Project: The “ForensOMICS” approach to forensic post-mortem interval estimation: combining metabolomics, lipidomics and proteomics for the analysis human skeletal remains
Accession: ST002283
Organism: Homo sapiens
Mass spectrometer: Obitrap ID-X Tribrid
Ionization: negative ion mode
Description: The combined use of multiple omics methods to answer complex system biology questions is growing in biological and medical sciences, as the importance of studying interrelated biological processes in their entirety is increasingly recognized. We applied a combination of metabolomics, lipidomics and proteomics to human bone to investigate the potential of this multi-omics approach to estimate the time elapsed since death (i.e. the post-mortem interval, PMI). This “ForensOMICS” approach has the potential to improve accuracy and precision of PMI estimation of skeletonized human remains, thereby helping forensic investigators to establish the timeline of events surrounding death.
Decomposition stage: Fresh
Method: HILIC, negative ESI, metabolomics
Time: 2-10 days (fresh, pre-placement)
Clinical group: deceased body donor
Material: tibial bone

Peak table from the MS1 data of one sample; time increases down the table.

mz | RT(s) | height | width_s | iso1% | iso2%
757.559 | 394 | 3.7e4 | 9 | 47 | -
1025.745 | 394 | 9.8e4 | 19 | - | -
909.552 | 394 | 6.3e4 | 8 | 59 | -
634.344 | 394 | 2.9e4 | 34 | - | -
679.513 | 395 | 1.4e5 | 8 | 50 | -
577.445 | 395 | 1.2e5 | 5 | 34 | -
983.733 | 395 | 9.8e4 | 18 | - | -
962.697 | 395 | 4.5e4 | 25 | - | -
852.573 | 395 | 3.2e4 | 11 | - | -
977.540 | 395 | 4.0e4 | 8 | 42 | -
777.584 | 395 | 3.6e4 | 10 | - | -
836.628 | 396 | 7.7e4 | 8 | 28 | -
831.632 | 396 | 4.6e4 | 8 | - | -
1026.748 | 396 | 5.5e4 | 17 | - | -
466.300 | 397 | 6.4e4 | 34 | 30 | -
623.450 | 397 | 6.0e4 | 6 | 41 | -
724.607 | 397 | 4.8e4 | 9 | - | -
714.579 | 397 | 3.0e4 | 8 | - | -
1004.706 | 398 | 5.9e4 | 36 | - | -
605.334 | 398 | 5.8e4 | 16 | - | -
873.666 | 398 | 4.3e4 | 6 | 62 | -
779.564 | 398 | 3.3e4 | 21 | - | -
726.384 | 399 | 9.4e4 | 35 | - | -
776.451 | 399 | 4.6e4 | 5 | - | -
781.579 | 399 | 6.7e4 | 6 | 75 | -
702.541 | 399 | 5.9e4 | 6 | 50 | -
977.686 | 400 | 6.2e4 | 17 | 61 | -
578.866 | 400 | 4.0e4 | 16 | - | -
1037.745 | 400 | 2.9e4 | 11 | 50 | -
772.374 | 400 | 1.2e5 | 16 | 64 | 36
861.642 | 400 | 9.3e4 | 5 | 56 | -
1010.754 | 400 | 8.3e4 | 12 | 29 | -
730.327 | 400 | 7.1e4 | 16 | - | -
653.461 | 400 | 6.3e4 | 6 | 37 | -
803.600 | 400 | 5.8e4 | 5 | - | -
984.737 | 400 | 5.5e4 | 17 | - | -
775.948 | 400 | 5.1e4 | 6 | 36 | -
727.387 | 400 | 4.7e4 | 12 | - | -
844.412 | 400 | 4.6e4 | 10 | 60 | -
837.605 | 400 | 3.0e4 | 5 | - | -
412.121 | 401 | 6.0e4 | 34 | - | -
644.848 | 401 | 3.2e4 | 16 | - | -
870.543 | 403 | 1.5e5 | 6 | 48 | 17
807.595 | 403 | 7.3e4 | 8 | 53 | -
767.601 | 403 | 4.1e4 | 13 | 57 | -
458.877 | 403 | 3.2e4 | 9 | - | -
938.531 | 404 | 5.6e4 | 5 | 58 | -
821.611 | 404 | 4.5e4 | 10 | - | -
968.743 | 404 | 3.5e4 | 11 | - | -
877.551 | 404 | 3.4e4 | 9 | - | -
791.601 | 404 | 1.4e5 | 14 | - | -
908.629 | 404 | 5.2e4 | 5 | - | -
720.542 | 404 | 3.5e4 | 5 | - | -
735.566 | 404 | 3.3e4 | 10 | - | -
567.454 | 404 | 3.3e4 | 5 | - | -
725.603 | 404 | 3.2e4 | 6 | - | -
708.612 | 406 | 1.3e5 | 7 | 48 | 15
598.503 | 406 | 5.7e4 | 6 | 50 | -
698.583 | 406 | 5.6e4 | 7 | - | -
666.459 | 406 | 5.4e4 | 5 | 41 | -
588.397 | 406 | 4.2e4 | 6 | - | -
1053.925 | 406 | 3.9e4 | 3 | - | -
792.604 | 406 | 7.8e4 | 10 | - | -
508.470 | 406 | 4.6e4 | 5 | - | -
762.582 | 407 | 8.0e4 | 7 | - | -
370.158 | 407 | 3.3e4 | 46 | - | -
779.601 | 407 | 1.5e5 | 7 | 57 | -
837.641 | 407 | 9.3e4 | 5 | 57 | -
859.627 | 407 | 5.4e4 | 9 | - | -
967.739 | 407 | 5.1e4 | 16 | - | -
847.627 | 407 | 4.6e4 | 6 | 43 | -
993.755 | 408 | 8.0e4 | 17 | 64 | -
734.531 | 408 | 6.7e4 | 6 | 67 | 46
813.550 | 408 | 6.0e4 | 6 | - | -
584.487 | 408 | 5.0e4 | 5 | - | -
771.575 | 408 | 4.5e4 | 11 | 65 | -
896.559 | 408 | 3.4e4 | 4 | 68 | -
1083.496 | 408 | 3.4e4 | 5 | 86 | -
943.510 | 408 | 3.2e4 | 6 | - | -
795.625 | 408 | 3.0e4 | 10 | - | -
1021.526 | 409 | 8.1e4 | 6 | 57 | -
801.543 | 409 | 8.1e4 | 6 | - | -
807.537 | 409 | 7.3e4 | 6 | 54 | 40
812.547 | 409 | 6.9e4 | 6 | - | -
653.461 | 409 | 5.8e4 | 6 | 47 | -
766.571 | 409 | 5.1e4 | 7 | 45 | -
1015.509 | 409 | 4.6e4 | 6 | 65 | -
869.531 | 409 | 3.8e4 | 6 | - | -
739.549 | 410 | 1.3e5 | 6 | 45 | 45
689.554 | 410 | 1.2e5 | 6 | 41 | -
947.522 | 410 | 7.6e4 | 6 | 53 | -
875.523 | 410 | 6.9e4 | 6 | 38 | -
1089.514 | 410 | 4.4e4 | 6 | 68 | -
944.514 | 410 | 3.2e4 | 3 | 60 | -
891.508 | 410 | 3.0e4 | 3 | 74 | -
1151.483 | 410 | 2.9e4 | 6 | - | -
809.611 | 410 | 1.1e5 | 7 | 53 | -
879.536 | 410 | 9.0e4 | 6 | 71 | -
873.604 | 410 | 7.3e4 | 7 | 64 | -
959.677 | 410 | 6.1e4 | 13 | - | -
966.728 | 410 | 5.7e4 | 17 | - | -
863.561 | 410 | 3.4e4 | 9 | - | -
1011.497 | 410 | 3.1e4 | 7 | - | -
799.531 | 411 | 3.2e4 | 6 | - | -
863.656 | 411 | 6.5e4 | 8 | - | -
684.337 | 411 | 5.9e4 | 30 | 50 | -
676.390 | 411 | 4.5e4 | 18 | - | -
941.705 | 411 | 3.7e4 | 12 | 63 | -
692.474 | 412 | 4.5e4 | 5 | 51 | -
616.410 | 412 | 4.2e4 | 4 | - | -
624.518 | 412 | 3.7e4 | 4 | - | -
646.470 | 412 | 3.3e4 | 6 | - | -
823.626 | 413 | 6.8e4 | 37 | - | -
674.500 | 413 | 5.1e4 | 6 | 41 | -
534.486 | 413 | 4.8e4 | 6 | - | -
614.413 | 413 | 3.5e4 | 5 | - | -
593.468 | 413 | 3.3e4 | 4 | - | -
1105.957 | 413 | 3.1e4 | 3 | - | -
607.324 | 413 | 3.1e4 | 16 | - | -
491.400 | 413 | 3.1e4 | 5 | - | -
920.629 | 413 | 3.1e4 | 3 | - | -
709.361 | 414 | 3.2e4 | 36 | 63 | -
377.242 | 414 | 3.1e4 | 11 | - | -
561.345 | 414 | 2.9e4 | 13 | - | -
563.429 | 414 | 6.1e4 | 5 | 45 | -
797.397 | 415 | 3.4e4 | 17 | - | -
764.540 | 415 | 2.9e4 | 5 | - | -
985.694 | 416 | 1.5e5 | 14 | 63 | -
1139.225 | 416 | 9.2e4 | 6 | - | -
639.445 | 416 | 5.3e4 | 4 | 40 | -
899.621 | 416 | 3.8e4 | 7 | 71 | -
1065.260 | 416 | 3.3e4 | 4 | - | -
1140.226 | 417 | 1.1e5 | 6 | 99 | 68
1094.236 | 417 | 6.5e4 | 5 | 96 | 39
1093.235 | 417 | 5.4e4 | 6 | - | -
1066.259 | 417 | 3.9e4 | 2 | - | -
1101.513 | 417 | 3.3e4 | 6 | - | -
751.549 | 418 | 6.6e4 | 6 | 49 | -
959.522 | 418 | 4.6e4 | 5 | 42 | -
965.539 | 418 | 8.3e4 | 6 | 60 | -
701.553 | 418 | 6.6e4 | 5 | 45 | -
891.534 | 418 | 6.3e4 | 5 | 41 | -
813.543 | 418 | 4.5e4 | 6 | 47 | -
887.523 | 418 | 3.3e4 | 6 | - | -
1027.509 | 418 | 3.3e4 | 4 | - | -
439.281 | 419 | 7.1e4 | 34 | 36 | -
781.615 | 419 | 6.3e4 | 6 | 51 | -
1033.526 | 419 | 5.2e4 | 6 | 52 | -
819.537 | 419 | 5.0e4 | 5 | 44 | 42
720.408 | 419 | 4.9e4 | 15 | - | -
905.659 | 419 | 3.0e4 | 5 | - | -
762.454 | 419 | 2.9e4 | 21 | - | -
517.297 | 420 | 6.3e4 | 34 | - | -
783.573 | 420 | 4.0e4 | 6 | - | -
784.578 | 420 | 3.5e4 | 5 | - | -
751.407 | 420 | 3.5e4 | 8 | - | -
698.410 | 420 | 3.2e4 | 6 | - | -
778.568 | 420 | 3.2e4 | 3 | - | -
361.124 | 420 | 3.1e4 | 33 | - | -
648.368 | 422 | 1.2e5 | 36 | - | -
775.594 | 422 | 9.4e4 | 9 | 48 | 43
789.586 | 422 | 5.0e4 | 7 | 46 | -
755.350 | 422 | 3.4e4 | 14 | - | -
631.345 | 422 | 3.3e4 | 20 | - | -
721.409 | 422 | 3.2e4 | 23 | - | -
845.414 | 422 | 3.1e4 | 14 | 80 | -
919.598 | 422 | 3.1e4 | 32 | - | -
779.601 | 422 | 1.4e5 | 6 | 59 | -
633.341 | 422 | 5.6e4 | 34 | - | -
875.617 | 422 | 3.8e4 | 8 | - | -
854.582 | 422 | 3.4e4 | 3 | - | -
920.599 | 422 | 3.4e4 | 7 | - | -
484.328 | 422 | 3.2e4 | 19 | - | -
667.513 | 423 | 1.1e5 | 5 | 39 | -
837.640 | 424 | 6.7e4 | 8 | 75 | -
681.530 | 424 | 4.5e4 | 7 | - | -
731.329 | 424 | 4.1e4 | 16 | - | -
853.577 | 424 | 3.2e4 | 7 | - | -
877.551 | 424 | 3.8e4 | 7 | - | -
795.625 | 424 | 3.3e4 | 12 | - | -
491.248 | 424 | 3.0e4 | 8 | - | -
683.311 | 425 | 3.6e4 | 8 | - | -
608.345 | 425 | 3.0e4 | 2 | - | -
442.892 | 426 | 6.7e4 | 34 | - | -
606.508 | 426 | 1.3e5 | 8 | - | -
588.895 | 426 | 1.1e5 | 30 | - | -
596.479 | 426 | 9.6e4 | 4 | - | -
623.498 | 426 | 7.0e4 | 4 | 38 | -
1011.707 | 426 | 6.4e4 | 8 | - | -
708.523 | 426 | 5.5e4 | 7 | 72 | -
1096.695 | 426 | 5.3e4 | 6 | 64 | -
730.545 | 426 | 5.2e4 | 3 | - | -
861.603 | 426 | 4.6e4 | 6 | - | -
842.596 | 426 | 4.4e4 | 6 | 70 | -
859.584 | 426 | 4.4e4 | 9 | - | -
452.860 | 426 | 4.2e4 | 7 | - | -
1019.692 | 426 | 3.3e4 | 8 | - | -
526.866 | 426 | 3.3e4 | 13 | - | -
488.892 | 426 | 2.9e4 | 18 | - | -
405.302 | 427 | 1.5e5 | 10 | 25 | -
